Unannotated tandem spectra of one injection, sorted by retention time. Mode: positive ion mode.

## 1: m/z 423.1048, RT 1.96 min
{"mz": [81.0356, 102.0542, 112.0505, 113.0537, 120.0832, 126.0660, 129.1048, 136.0616, 137.0642, 161.0575, 216.0891, 219.1476],
 "intensity": [12.88, 4.21, 48.83, 4.76, 4.76, 6.51, 4.76, 100.00, 8.31, 5.42, 4.98, 5.42]}

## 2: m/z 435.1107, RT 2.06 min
{"mz": [81.0339, 127.0505, 136.0620, 137.0642, 216.0877],
 "intensity": [11.03, 5.87, 100.00, 5.94, 11.98]}

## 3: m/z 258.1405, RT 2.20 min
{"mz": [86.0979, 98.9756, 104.1055, 110.0725, 116.9851, 125.0006, 132.9593, 139.9996, 142.9540, 150.9666, 158.9967, 165.0795, 184.0711, 190.0618],
 "intensity": [6.98, 100.00, 14.44, 11.72, 8.26, 19.26, 6.26, 10.11, 11.16, 6.98, 15.49, 11.72, 21.75, 6.58]}

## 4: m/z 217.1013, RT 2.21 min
{"mz": [72.0837, 81.0352, 98.9753, 114.9478, 120.0533, 132.9586, 142.9533, 155.9742, 159.0739, 170.0958, 184.0755, 198.0910, 199.0937, 212.1064],
 "intensity": [7.87, 23.28, 65.23, 7.98, 8.74, 10.71, 13.88, 13.44, 10.16, 15.73, 26.88, 100.00, 17.59, 48.19]}

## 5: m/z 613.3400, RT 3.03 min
{"mz": [86.0969, 112.0489, 120.0819, 136.0644, 149.0673, 162.0901, 180.1024, 187.1408, 189.1230, 212.1297, 229.1182, 271.1282, 495.2740, 613.3411],
 "intensity": [6.88, 6.77, 12.74, 5.29, 5.18, 13.77, 5.06, 8.65, 8.25, 7.17, 5.69, 6.37, 5.80, 100.00]}

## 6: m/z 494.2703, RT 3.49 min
{"mz": [70.0663, 116.0716, 120.0814, 136.0597, 143.0797, 144.0645, 184.0735, 205.0934, 243.1313, 261.1269, 275.1465, 433.7002, 492.2731, 494.2714],
 "intensity": [8.98, 10.27, 10.66, 10.53, 10.14, 11.30, 19.90, 9.24, 9.50, 10.40, 8.98, 13.99, 11.04, 100.00]}

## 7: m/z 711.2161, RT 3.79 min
{"mz": [350.1001, 366.0944, 367.0992, 368.1099, 369.1139],
 "intensity": [11.77, 50.44, 12.39, 100.00, 15.55]}

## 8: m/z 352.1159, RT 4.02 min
{"mz": [86.0948, 103.0560, 109.9977, 120.0806, 133.1062, 135.1137, 155.1090, 184.0722, 253.1643, 256.1188, 258.0605, 285.1462, 297.1287, 352.1143],
 "intensity": [10.00, 8.04, 6.49, 7.73, 8.35, 5.67, 7.53, 12.89, 5.46, 5.46, 6.39, 6.08, 6.08, 100.00]}

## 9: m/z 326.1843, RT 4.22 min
{"mz": [86.0591, 86.0966, 124.9977, 170.0952, 184.0734, 185.0763, 198.0922, 214.0891, 254.0395, 254.0798, 280.0594, 282.0768, 298.0707, 300.0818],
 "intensity": [6.04, 12.41, 15.14, 7.06, 100.00, 7.14, 7.23, 5.61, 6.72, 14.20, 25.51, 98.83, 28.91, 6.04]}

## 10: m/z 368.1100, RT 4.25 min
{"mz": [70.0658, 82.0656, 84.0816, 114.0566, 118.0693, 121.0637, 172.0760, 222.0283, 237.0720, 238.1736, 249.1161, 282.0744, 284.0864, 368.1099],
 "intensity": [16.81, 6.60, 6.48, 7.72, 9.47, 9.84, 7.10, 6.48, 6.73, 7.22, 8.09, 18.80, 6.60, 100.00]}

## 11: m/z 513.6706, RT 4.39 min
{"mz": [284.0920, 303.0837, 304.0910, 312.1235, 313.1258, 321.0792, 348.0976, 349.1066, 350.1006, 352.1173, 357.1071, 358.1122, 386.0917, 495.0557],
 "intensity": [64.55, 22.53, 34.91, 100.00, 38.99, 21.47, 47.05, 86.04, 26.22, 30.18, 58.50, 45.85, 43.75, 21.22]}

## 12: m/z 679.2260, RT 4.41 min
{"mz": [350.0994, 351.1030, 352.1149, 353.1182],
 "intensity": [18.75, 4.75, 100.00, 14.29]}

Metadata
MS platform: impact
Preparation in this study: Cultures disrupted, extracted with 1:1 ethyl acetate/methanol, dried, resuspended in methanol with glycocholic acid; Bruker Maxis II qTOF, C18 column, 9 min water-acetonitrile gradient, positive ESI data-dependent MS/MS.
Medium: Soothill artificial sputum medium
Run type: medium control
Setting: static 24-well plate, 37 C
Time: 72 h
Project: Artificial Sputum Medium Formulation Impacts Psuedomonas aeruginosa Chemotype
